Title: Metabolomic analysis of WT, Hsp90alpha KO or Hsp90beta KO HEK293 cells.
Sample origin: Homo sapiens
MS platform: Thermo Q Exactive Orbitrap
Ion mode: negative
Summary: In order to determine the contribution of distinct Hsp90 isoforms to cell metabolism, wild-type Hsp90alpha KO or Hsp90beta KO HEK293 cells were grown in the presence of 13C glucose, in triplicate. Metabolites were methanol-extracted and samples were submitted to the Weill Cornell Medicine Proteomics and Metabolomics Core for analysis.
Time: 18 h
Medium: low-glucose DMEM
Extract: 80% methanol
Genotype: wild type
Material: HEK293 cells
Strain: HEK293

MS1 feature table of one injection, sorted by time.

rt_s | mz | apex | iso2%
439 | 146.046 | 1.4e5 | -
439 | 193.082 | 1.3e5 | -
439 | 173.093 | 4.6e4 | -
439 | 176.981 | 3.7e4 | -
439 | 142.754 | 3.3e4 | -
439 | 221.025 | 3.3e4 | -
439 | 142.996 | 3.3e4 | -
439 | 285.026 | 3.2e4 | -
440 | 193.028 | 1.7e5 | -
440 | 283.029 | 1.5e5 | -
440 | 234.055 | 5.1e4 | -
440 | 187.072 | 4.5e4 | -
440 | 165.067 | 4.2e4 | -
440 | 374.992 | 4.0e4 | -
440 | 338.998 | 4.0e4 | -
440 | 284.990 | 3.8e4 | -
441 | 256.996 | 6.6e4 | -
441 | 274.962 | 4.2e4 | -
441 | 344.146 | 3.2e4 | -
443 | 202.026 | 8.6e4 | -
443 | 234.976 | 5.2e4 | -
444 | 172.061 | 1.7e5 | -
444 | 263.053 | 6.8e4 | -
444 | 345.094 | 6.8e4 | -
444 | 443.075 | 5.8e4 | -
444 | 167.010 | 4.0e4 | -
445 | 196.028 | 2.4e5 | -
445 | 94.990 | 2.0e5 | -
445 | 367.089 | 1.6e5 | -
445 | 326.124 | 1.2e5 | -
445 | 307.068 | 1.1e5 | -
445 | 178.018 | 9.5e4 | -
445 | 256.059 | 8.7e4 | -
445 | 283.078 | 5.9e4 | -
445 | 343.044 | 4.1e4 | -
445 | 266.028 | 3.5e4 | -
446 | 199.039 | 3.6e5 | -
446 | 332.145 | 2.7e5 | -
446 | 361.072 | 1.2e5 | -
446 | 148.036 | 9.5e4 | -
